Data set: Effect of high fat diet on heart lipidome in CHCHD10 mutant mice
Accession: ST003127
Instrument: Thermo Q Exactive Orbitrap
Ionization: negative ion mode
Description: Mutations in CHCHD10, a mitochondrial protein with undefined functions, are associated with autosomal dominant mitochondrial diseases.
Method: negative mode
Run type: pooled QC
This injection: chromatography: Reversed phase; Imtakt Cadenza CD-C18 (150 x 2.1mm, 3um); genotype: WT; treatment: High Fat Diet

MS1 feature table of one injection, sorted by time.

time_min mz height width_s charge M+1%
0.03 224.9088 5.6e5 2 - -
0.03 235.9263 2.1e5 5 - -
0.03 249.9783 2.1e5 5 - -
0.03 334.8642 1.1e5 5 - -
0.03 337.8619 8.2e4 3 - -
0.05 326.8304 9.1e4 16 - -
0.08 231.9319 1.1e5 6 - -
0.13 466.8172 1.1e5 47 - -
0.18 320.8868 1.3e5 106 - -
1.79 628.0570 2.7e5 5 1 23
1.79 687.0519 1.5e5 5 1 21
1.79 718.9891 1.2e5 5 - -
1.79 706.0001 9.1e4 5 1 29
1.80 665.0694 9.1e5 8 1 21
1.80 806.1326 1.3e5 8 1 26
1.82 325.1848 1.4e5 108 1 23
1.82 989.3219 9.5e4 4 1 35
1.82 629.1351 9.4e4 4 - -
1.82 332.0309 8.8e4 6 - -
1.82 339.2004 8.6e4 38 1 21
1.83 536.1144 9.4e5 5 1 18
1.83 565.0480 8.7e5 5 - -
1.83 533.1055 6.1e5 7 1 17
1.83 333.0593 5.4e5 6 - -
1.83 558.0647 4.5e5 5 1 17
1.83 613.1403 4.1e5 5 1 23
1.83 560.0805 2.8e5 6 - -
1.83 540.0540 2.7e5 7 - -
1.83 662.1023 2.5e5 7 1 26
1.83 542.0701 2.5e5 5 - -
1.83 827.2679 1.6e5 5 1 29
1.83 325.0147 1.6e5 6 - -
1.83 446.9646 1.6e5 3 - -
1.83 421.0758 1.5e5 5 - -
1.83 572.1148 1.5e5 5 - -
1.83 428.0265 1.1e5 5 - -
1.83 571.1307 1.0e5 3 - -
1.83 1266.9871 1.0e5 113 - -
1.83 618.0859 9.7e4 6 - -
1.83 588.0756 9.6e4 4 - -
1.83 553.1280 8.7e4 3 - -
1.83 574.0593 8.6e4 4 - -
1.86 324.0862 7.2e5 4 - -
1.86 298.0239 4.5e5 4 - -
1.86 445.0530 3.7e5 6 - -
1.86 716.0838 3.4e5 6 - -
1.86 600.1118 2.7e5 5 - -
1.86 711.2201 2.6e5 4 - -
1.86 239.0344 2.5e5 4 - -
1.86 665.2151 2.4e5 6 - -
1.86 300.0491 2.3e5 6 - -
1.86 728.1530 1.9e5 6 - -
1.86 732.0566 1.8e5 6 - -
1.86 290.1723 1.7e5 4 - -
1.86 369.0424 1.4e5 6 - -
1.86 683.0789 1.4e5 4 - -
1.86 662.1571 1.1e5 6 - -
1.86 230.1508 1.1e5 6 - -
1.86 595.1423 1.1e5 5 - -
1.86 315.0330 9.8e4 7 - -
1.86 293.1764 9.6e4 115 - -
1.86 231.0877 8.9e4 106 - -
1.88 325.1074 7.9e5 5 - -
1.88 298.0697 7.4e5 12 - -
1.88 229.0117 6.8e5 15 - -
1.88 549.1675 6.3e5 6 1 27
1.88 323.0286 5.1e5 7 - -
1.88 225.0993 4.8e5 6 - -
1.88 300.0393 4.2e5 6 - -
1.88 254.0340 3.3e5 6 - -
1.88 236.0235 2.7e5 6 - -
1.88 302.0533 2.0e5 17 - -
1.88 444.0326 1.8e5 18 - -
1.88 289.0330 1.8e5 7 - -
1.88 274.1773 1.5e5 5 - -
1.88 322.0447 1.4e5 7 - -
1.88 582.1909 1.1e5 6 - -
1.91 404.0144 8.1e5 8 - -
1.91 242.0802 5.8e5 6 - -
1.91 302.1011 5.5e5 6 - -
1.91 383.1142 3.5e5 8 - -
1.91 513.9780 3.0e5 6 - -
1.91 328.0585 2.9e5 8 - -
1.91 437.0092 2.6e5 5 - -
1.91 624.0522 2.0e5 9 - -
1.91 482.0306 1.9e5 6 - -
1.91 341.1090 1.8e5 9 - -
1.91 214.0485 1.4e5 6 - -
1.91 340.9886 1.3e5 5 - -
1.93 357.0891 7.6e5 12 - -
1.93 313.1132 6.7e5 6 - -
1.93 399.0995 5.2e5 9 - -
1.93 286.0602 4.0e5 11 - -
1.93 344.0324 3.7e5 6 - -
1.93 217.0353 3.3e5 8 - -
1.93 203.0204 2.9e5 6 - -
1.93 443.8790 2.4e5 6 - -
1.93 251.9893 2.2e5 6 - -
1.93 387.1144 2.0e5 14 - -
1.93 413.0840 1.8e5 11 - -
1.93 373.9718 1.8e5 11 - -
1.93 267.9632 1.8e5 9 - -
1.93 206.1033 1.7e5 9 - -
1.93 357.9980 1.4e5 9 - -
1.96 323.0884 9.4e5 8 - -
1.96 377.0856 8.7e5 9 - -
1.96 214.0235 8.4e5 11 - -
1.96 275.9560 8.1e5 8 - -
1.96 344.9364 7.8e5 8 - -
1.96 493.0526 7.7e5 8 1 26
1.96 229.0231 7.0e5 11 - -
1.96 325.1252 6.5e5 6 - -
1.96 298.1134 6.3e5 8 - -
1.96 359.9176 3.9e5 8 - -
1.96 346.9336 3.9e5 6 - -
1.96 315.0246 3.7e5 8 - -
1.96 350.9914 3.7e5 9 - -
1.96 218.9943 3.5e5 6 - -
1.96 283.1136 3.4e5 8 - -
1.96 366.9650 3.4e5 6 - -
1.96 222.0982 3.3e5 6 - -
1.96 522.8880 3.3e5 8 - -
1.96 379.0825 3.0e5 8 - -
1.96 404.9303 3.0e5 8 - -
1.96 428.8977 3.0e5 4 - -
1.96 430.8952 2.8e5 4 - -
1.96 343.9436 2.8e5 6 - -
1.96 382.1007 2.8e5 12 - -
1.96 528.9617 2.8e5 6 - -
1.96 531.9922 2.5e5 8 - -
1.96 329.0865 2.5e5 9 - -
1.96 203.9946 2.5e5 8 - -
1.96 444.8719 2.5e5 6 - -
1.96 506.9144 2.5e5 6 - -
1.96 328.9626 2.4e5 6 - -
1.96 591.8690 2.3e5 4 - -
1.96 439.0546 2.3e5 6 - -
1.96 422.9532 2.3e5 6 - -
1.96 381.9649 2.2e5 6 - -
1.96 376.0197 2.2e5 4 - -
1.96 381.1104 2.0e5 8 - -
1.96 284.0412 2.0e5 8 - -
1.96 295.0299 2.0e5 8 - -
1.96 449.0312 1.9e5 6 - -
1.96 531.9326 1.9e5 6 - -
1.96 597.9230 1.9e5 6 - -
1.96 267.0061 1.7e5 4 - -
1.96 601.8989 1.6e5 6 - -
1.96 257.9345 1.4e5 9 - -
1.96 337.0529 1.3e5 12 - -
1.96 672.9808 1.3e5 8 - -
1.96 333.9771 1.3e5 9 - -
1.96 332.9562 1.2e5 6 - -
1.98 347.1128 9.3e5 8 - -
1.98 510.0102 9.1e5 9 - -
1.98 509.9039 9.1e5 6 - -
1.98 569.9075 8.2e5 8 - -
1.98 330.9983 8.1e5 9 - -
1.98 614.9164 7.9e5 6 - -
1.98 360.9104 7.4e5 6 - -
1.98 440.0285 7.3e5 8 - -
1.98 491.9330 7.1e5 6 - -
1.98 543.0617 7.0e5 5 - -
1.98 456.0025 6.7e5 8 - -
1.98 513.9616 6.6e5 6 - -
1.98 759.9170 6.6e5 5 - -
1.98 258.0748 6.6e5 6 - -
1.98 494.0365 6.3e5 9 - -
1.98 406.9373 6.0e5 9 - -
1.98 217.0297 6.0e5 8 - -
1.98 411.9926 6.0e5 6 1 35
1.98 525.8782 6.0e5 6 - -
1.98 670.8785 6.0e5 6 - -
1.98 346.9723 5.9e5 8 - -
1.98 581.0180 5.9e5 6 - -
1.98 517.9362 5.7e5 8 - -
1.98 523.9909 5.6e5 6 - -
1.98 721.9599 5.4e5 5 - -
1.98 662.0233 5.4e5 6 - -
1.98 252.0547 5.3e5 8 - -
1.98 410.1272 5.2e5 8 - -
1.98 314.0873 5.2e5 9 - -
1.98 259.9821 5.2e5 8 - -
1.98 654.9047 5.2e5 6 - -
1.98 354.9653 5.1e5 8 - -
1.98 438.9269 5.0e5 8 - -
1.98 743.9427 5.0e5 6 - -
1.98 543.0154 5.0e5 6 - -
1.98 531.9513 4.9e5 6 - -
1.98 699.9793 4.9e5 5 - -
1.98 422.9113 4.8e5 9 - -
1.98 684.0047 4.8e5 5 - -
1.98 672.8759 4.7e5 6 - -
1.98 325.0318 4.7e5 8 - -
1.98 585.8817 4.6e5 8 - -
1.98 565.0445 4.6e5 8 - -
1.98 533.9111 4.6e5 8 - -
1.98 454.9009 4.5e5 6 - -
1.98 603.0000 4.5e5 8 - -
1.98 634.0411 4.4e5 8 - -
1.98 455.0294 4.3e5 6 - -
1.98 295.0006 4.3e5 8 - -
1.98 299.0876 4.3e5 9 - -
1.98 358.0928 4.0e5 6 - -
1.98 396.0185 4.0e5 5 - -
1.98 471.0030 4.0e5 8 - -
1.98 737.9346 3.9e5 6 - -
1.98 761.9132 3.9e5 5 - -
1.98 471.9862 3.9e5 5 - -
1.98 362.9076 3.8e5 6 - -
1.98 553.9335 3.8e5 6 - -
1.98 656.0227 3.7e5 6 - -
1.98 493.9682 3.7e5 8 - -
1.98 635.0239 3.7e5 6 - -
1.98 361.0201 3.5e5 6 - -
1.98 809.0184 3.5e5 6 - -
1.98 444.9817 3.5e5 8 - -
1.98 452.1375 3.5e5 8 - -
1.98 732.8774 3.4e5 6 - -
1.98 652.1023 3.3e5 8 - -
1.98 476.0063 3.3e5 5 - -
1.98 503.9766 3.3e5 5 - -
1.98 671.9976 3.2e5 8 - -
1.98 508.0169 3.1e5 8 - -
1.98 488.0025 3.1e5 5 - -
1.98 285.1126 3.0e5 8 - -
1.98 740.0117 3.0e5 6 - -
1.98 618.9766 3.0e5 6 - -
1.98 480.8700 3.0e5 8 - -
1.98 343.0032 2.8e5 8 - -
1.98 413.1425 2.7e5 6 - -
1.98 501.9628 2.7e5 6 - -
1.98 528.9424 2.7e5 6 - -
1.98 376.9940 2.6e5 8 - -
1.98 424.0556 2.6e5 6 - -
1.98 491.9800 2.6e5 6 - -
1.98 370.9397 2.6e5 9 - -
1.98 775.8896 2.6e5 6 - -
1.98 375.8913 2.6e5 8 - -
1.98 509.9429 2.5e5 6 - -
1.98 587.0266 2.4e5 5 - -
1.98 384.0367 2.4e5 8 - -
1.98 338.9912 2.3e5 8 - -
1.98 515.9590 2.2e5 6 - -
1.98 330.0697 2.1e5 8 - -
1.98 354.0266 2.0e5 9 - -
1.98 403.0469 1.9e5 8 - -
1.98 250.0203 1.2e5 9 - -
1.98 348.9698 1.0e5 9 - -
2.01 630.1213 8.1e5 6 - -
2.01 451.9455 7.1e5 8 - -
2.01 412.1586 6.5e5 8 - -
2.01 593.0148 6.0e5 6 - -
2.01 505.1063 6.0e5 6 - -
2.01 341.0057 5.6e5 6 - -
2.01 293.0493 5.5e5 8 - -
2.01 436.0978 5.5e5 8 - -
2.01 251.0178 5.4e5 9 - -
2.01 282.0844 5.4e5 9 - -
2.01 577.0404 4.8e5 6 - -
2.01 389.1314 4.7e5 8 - -
2.01 509.9691 4.5e5 8 - -
2.01 336.0913 4.4e5 8 - -
2.01 668.0778 4.3e5 6 - -
2.01 547.9252 4.1e5 8 - -
2.01 280.0107 4.0e5 8 - -
2.01 420.1251 3.8e5 5 - -
2.01 498.0314 3.4e5 6 - -
2.01 295.9846 3.3e5 6 - -
2.01 419.0211 3.3e5 8 - -
2.01 385.1475 3.2e5 6 - -
2.01 403.0059 3.1e5 9 - -
2.01 308.0986 2.9e5 8 - -
2.01 279.0267 2.9e5 11 - -
2.01 221.9841 2.8e5 9 - -
2.01 265.9950 2.5e5 9 - -
2.01 702.0559 2.4e5 5 - -
2.01 672.9396 2.3e5 5 - -
2.01 431.0908 2.3e5 9 - -
2.01 462.0578 2.1e5 6 - -
2.01 318.0032 1.9e5 14 - -
2.01 376.0084 1.8e5 11 - -
2.01 656.9664 1.7e5 5 - -
2.01 306.0854 1.0e5 9 - -
2.04 266.0894 9.0e5 8 1 15
2.04 281.0360 6.7e5 9 - -
2.04 289.0677 6.6e5 9 - -
2.04 316.0341 6.6e5 6 - -
2.04 365.0501 3.8e5 8 - -
2.04 268.0704 3.5e5 9 - -
2.04 225.0615 2.7e5 11 - -
2.04 372.1048 2.5e5 5 - -
2.04 452.0825 2.2e5 5 - -
2.04 451.0984 2.2e5 6 - -
2.04 387.0326 1.6e5 6 - -
2.04 298.0017 1.6e5 6 - -
2.04 273.1458 1.3e5 12 - -
2.04 462.1911 1.2e5 8 - -
2.06 287.0018 5.1e5 8 - -
2.06 298.0237 4.5e5 9 - -
2.06 228.9933 4.0e5 9 - -
2.06 208.9856 3.2e5 14 - -
2.06 248.0399 2.5e5 5 - -
2.06 276.0406 2.5e5 6 - -
2.06 265.0197 2.1e5 12 - -
2.06 225.0405 1.2e5 17 - -
2.06 320.0622 1.1e5 5 - -
2.06 306.0580 1.1e5 10 - -
2.06 364.0662 1.0e5 5 - -
2.09 392.1195 2.9e5 7 - -
2.09 611.1451 1.4e5 16 - -
2.09 587.0990 1.3e5 15 - -
2.09 210.9828 1.2e5 8 - -
2.09 485.1998 1.1e5 6 - -
2.11 277.0735 9.5e5 8 1 10
2.11 263.0408 7.3e5 11 - -
2.11 236.0209 6.3e5 8 - -
2.11 231.0317 5.0e5 6 - -
2.11 269.0877 4.8e5 11 1 14
2.11 364.1069 4.6e5 8 1 18
2.11 395.0608 4.1e5 7 1 11
2.11 258.0497 3.2e5 7 - -
2.11 273.0494 2.8e5 6 - -
2.11 343.1177 2.7e5 7 - -
2.11 276.0772 2.2e5 6 - -
2.11 474.0431 1.6e5 7 - -
2.11 408.0966 1.6e5 7 - -
2.11 346.0905 1.5e5 4 - -
2.11 274.0333 1.2e5 5 - -
2.11 363.1108 1.1e5 6 - -
2.11 230.0352 1.1e5 6 - -
2.11 512.2687 8.4e4 9 - -
2.11 309.0463 8.4e4 4 - -
2.11 330.1173 8.4e4 6 - -
2.14 224.9572 2.9e5 10 - -
2.14 201.0380 2.9e5 7 - -
2.14 357.1060 2.5e5 9 - -
2.14 254.0802 1.0e5 6 - -
2.14 219.0098 9.8e4 6 - -
2.14 341.0794 8.2e4 5 - -
2.16 359.1248 2.1e5 10 1 28
2.16 331.0841 1.2e5 6 - -
2.16 272.0901 8.5e4 9 - -
2.17 277.1227 4.9e5 7 1 13
2.17 355.1100 1.9e5 7 - -
2.17 498.2896 1.2e5 7 1 32
2.17 402.1373 1.2e5 6 - -
2.18 323.0982 4.7e5 8 1 12
2.18 409.1649 1.1e5 6 - -
2.18 264.0442 9.5e4 11 - -
2.19 269.0434 4.4e5 8 - -
2.19 233.0666 1.4e5 10 - -
2.20 261.1343 2.1e5 7 1 16
2.20 271.0403 1.3e5 7 - -
2.20 367.1544 8.7e4 5 - -
2.21 279.0720 9.3e4 9 - -
2.23 241.9738 3.4e5 20 - -
2.23 245.9720 1.3e5 20 - -
2.24 225.9575 9.0e4 21 - -
2.24 298.9430 1.2e5 5 - -
2.25 598.2460 8.4e4 5 1 30
2.28 313.1197 1.8e5 14 1 25
2.35 300.0057 1.1e5 20 - -
2.36 329.1146 1.3e5 8 1 26
2.36 421.0335 1.4e5 16 - -
2.38 366.0149 1.2e5 9 1 25
2.38 345.9636 9.5e4 21 - -
2.39 321.9462 1.1e5 38 1 20
2.39 403.0452 1.4e5 13 1 22
2.40 334.0000 2.0e5 20 - -
2.40 250.9515 1.3e5 13 - -
2.40 318.0289 8.6e4 34 1 11
2.41 369.2283 3.3e5 11 - -
2.42 327.9530 8.2e4 21 - -
2.51 287.9582 6.7e5 34 1 12
2.57 497.1679 1.1e5 17 1 32
2.59 498.2901 1.1e5 16 - -
2.60 242.1765 1.5e5 9 1 19
2.64 447.1349 1.6e5 8 1 21
2.70 329.2338 3.0e5 8 1 20
2.90 356.9146 1.0e5 40 - -
3.08 200.8591 1.6e5 40 - -
3.15 258.9010 2.8e5 43 - -
3.19 581.2418 1.7e5 9 1 36
3.31 410.2218 8.5e4 7 1 22
3.32 437.2408 1.2e5 7 - -
3.32 492.1811 1.0e5 7 - -
3.46 329.0474 8.7e5 7 1 11
3.46 375.0529 3.2e5 7 1 14
3.54 581.2418 3.8e5 10 1 40
3.75 432.1881 1.1e5 7 - -
3.78 431.1846 4.8e5 7 - -
3.79 311.2234 1.3e5 37 1 22
3.85 661.2776 1.3e5 10 1 32
3.92 297.1534 8.6e5 16 1 16
3.94 265.1483 7.3e5 7 1 13
3.97 537.2415 1.1e5 8 1 25
4.11 458.3134 1.1e5 13 1 29
4.14 269.2127 1.3e5 14 - -
4.15 390.2407 1.2e5 7 - -
